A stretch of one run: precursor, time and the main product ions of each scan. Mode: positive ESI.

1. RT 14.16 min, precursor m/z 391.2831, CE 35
peak_mz: [166.866,280.208,150.015,278.875,374.030,167.866,148.928,355.721,304.007,195.204,360.143]
rel_int: [1.00,0.80,0.37,0.23,0.23,0.14,0.11,0.09,0.08,0.08,0.03]

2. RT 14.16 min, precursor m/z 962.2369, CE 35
peak_mz: [772.635,747.763,943.396]
rel_int: [1.00,0.99,0.72]

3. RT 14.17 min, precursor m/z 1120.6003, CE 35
peak_mz: [1120.364]
rel_int: [1.00]

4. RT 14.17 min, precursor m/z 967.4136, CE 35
peak_mz: [443.977]
rel_int: [1.00]

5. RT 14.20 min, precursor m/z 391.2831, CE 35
peak_mz: [279.778,149.984,278.758,149.065,166.828,260.857,168.004,249.131,261.783]
rel_int: [1.00,0.76,0.72,0.60,0.30,0.29,0.26,0.20,0.06]

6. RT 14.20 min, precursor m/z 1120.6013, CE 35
peak_mz: [375.035,878.104]
rel_int: [1.00,0.50]

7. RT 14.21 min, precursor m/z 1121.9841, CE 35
peak_mz: [990.048,890.108,878.180,879.361,991.121,790.235,770.361,623.951,551.734,777.986,1112.628,677.894,758.441,666.977]
rel_int: [1.00,0.86,0.15,0.14,0.14,0.12,0.09,0.07,0.06,0.06,0.06,0.05,0.04,0.04]

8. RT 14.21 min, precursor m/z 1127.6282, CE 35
peak_mz: [1082.854,1117.348,881.793,545.698,1083.867,533.060]
rel_int: [1.00,0.64,0.54,0.31,0.24,0.13]

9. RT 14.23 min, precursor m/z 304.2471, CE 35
peak_mz: [199.245,287.173,290.751,263.035,269.113,175.161,243.107,261.164,176.974,189.082,180.123,109.013,264.022,234.931]
rel_int: [1.00,0.97,0.79,0.77,0.50,0.32,0.28,0.23,0.19,0.16,0.12,0.11,0.10,0.07]

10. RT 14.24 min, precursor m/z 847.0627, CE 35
peak_mz: [824.341,661.631,808.905,506.263,489.768,605.946]
rel_int: [1.00,0.50,0.43,0.19,0.18,0.08]

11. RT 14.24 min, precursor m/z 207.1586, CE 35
peak_mz: [151.039,145.036,132.897,188.996,88.888,178.939,185.931,160.846,166.111,130.945,164.923]
rel_int: [1.00,0.44,0.39,0.11,0.09,0.09,0.08,0.07,0.05,0.05,0.04]

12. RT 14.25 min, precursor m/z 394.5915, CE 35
peak_mz: [168.902,260.717,336.315,353.029,377.320,293.108,334.951,150.986,264.996,371.813]
rel_int: [1.00,0.45,0.38,0.33,0.33,0.28,0.24,0.21,0.14,0.10]

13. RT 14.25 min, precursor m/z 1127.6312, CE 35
peak_mz: [789.779]
rel_int: [1.00]

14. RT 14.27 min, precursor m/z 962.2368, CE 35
peak_mz: [943.538,944.321,882.017,563.419,898.991,525.916]
rel_int: [1.00,0.82,0.63,0.54,0.50,0.43]

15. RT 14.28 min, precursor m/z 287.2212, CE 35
peak_mz: [269.220,215.251,225.079,161.155,259.056,199.001,226.974,223.001,272.157,216.983,246.968,245.109,245.973,255.117]
rel_int: [1.00,0.24,0.24,0.16,0.13,0.12,0.09,0.08,0.08,0.08,0.07,0.06,0.06,0.04]

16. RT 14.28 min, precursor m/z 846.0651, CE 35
peak_mz: [814.013,825.623,844.390,766.744,804.545,686.704]
rel_int: [1.00,0.77,0.41,0.24,0.20,0.20]

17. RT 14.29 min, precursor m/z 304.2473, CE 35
peak_mz: [286.852,285.903,261.148,283.779,188.064,268.144,269.332,241.268]
rel_int: [1.00,0.18,0.11,0.09,0.07,0.05,0.04,0.03]

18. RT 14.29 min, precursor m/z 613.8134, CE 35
peak_mz: [577.650,597.549,304.314]
rel_int: [1.00,0.60,0.18]

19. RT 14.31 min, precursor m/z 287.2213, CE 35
peak_mz: [269.146,224.937,199.256,175.057,177.087,240.966,193.190,222.908,189.012,99.000,161.208,258.934,215.863,227.256]
rel_int: [1.00,0.24,0.21,0.12,0.11,0.10,0.10,0.09,0.09,0.08,0.08,0.07,0.07,0.06]

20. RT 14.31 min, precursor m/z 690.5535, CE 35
peak_mz: [635.636,669.060]
rel_int: [1.00,0.86]

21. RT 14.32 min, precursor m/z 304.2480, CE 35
peak_mz: [286.813,285.941,263.086,216.067,183.030,283.984,283.244,272.123,263.951,272.841,260.232,218.919,228.093,269.156]
rel_int: [1.00,0.13,0.11,0.11,0.10,0.09,0.09,0.09,0.09,0.08,0.06,0.05,0.04,0.04]

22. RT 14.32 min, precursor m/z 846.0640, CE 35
peak_mz: [811.524,585.514,679.508,323.748,835.684,774.065,720.190]
rel_int: [1.00,0.91,0.85,0.46,0.38,0.25,0.18]

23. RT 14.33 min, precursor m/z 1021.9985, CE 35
peak_mz: [890.175,790.323,785.355,778.062,891.287,1003.577,678.090,666.142,780.011,454.242,799.193,412.291,878.221,770.070]
rel_int: [1.00,0.23,0.23,0.22,0.18,0.15,0.14,0.10,0.07,0.06,0.06,0.06,0.04,0.03]

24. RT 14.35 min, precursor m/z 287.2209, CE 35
peak_mz: [269.130,213.109,245.255,225.102,199.242,231.263,100.901,159.203,251.294,243.015,97.001,252.194,229.241,155.995]
rel_int: [1.00,0.18,0.16,0.12,0.10,0.08,0.08,0.07,0.05,0.05,0.05,0.05,0.04,0.04]

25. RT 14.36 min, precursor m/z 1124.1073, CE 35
peak_mz: [892.231,634.028,412.245,767.165,879.060,713.292,990.726,849.787,847.229]
rel_int: [1.00,0.54,0.43,0.34,0.29,0.22,0.20,0.12,0.08]

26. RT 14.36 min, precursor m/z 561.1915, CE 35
peak_mz: [543.655,464.910,551.652,350.382,410.128,542.761,514.546,519.976,251.234,525.858,529.380,458.860,388.166]
rel_int: [1.00,0.71,0.56,0.44,0.35,0.28,0.24,0.24,0.23,0.18,0.14,0.12,0.05]

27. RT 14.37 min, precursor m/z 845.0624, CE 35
peak_mz: [570.499,825.056,826.805,717.533,635.678,379.351]
rel_int: [1.00,0.78,0.63,0.54,0.23,0.23]

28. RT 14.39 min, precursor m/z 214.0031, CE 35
peak_mz: [172.854,196.028,157.865]
rel_int: [1.00,0.12,0.11]

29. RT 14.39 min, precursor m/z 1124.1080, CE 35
peak_mz: [1087.365,1067.603,878.892,993.226,991.674,686.875,791.971]
rel_int: [1.00,0.65,0.57,0.55,0.43,0.20,0.09]

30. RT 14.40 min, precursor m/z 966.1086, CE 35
peak_mz: [939.396,888.283,918.667,777.221,919.732]
rel_int: [1.00,0.35,0.32,0.19,0.09]

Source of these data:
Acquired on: LTQ-FT (Thermo Fisher Scientific)
Sample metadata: a blank or control run
Project: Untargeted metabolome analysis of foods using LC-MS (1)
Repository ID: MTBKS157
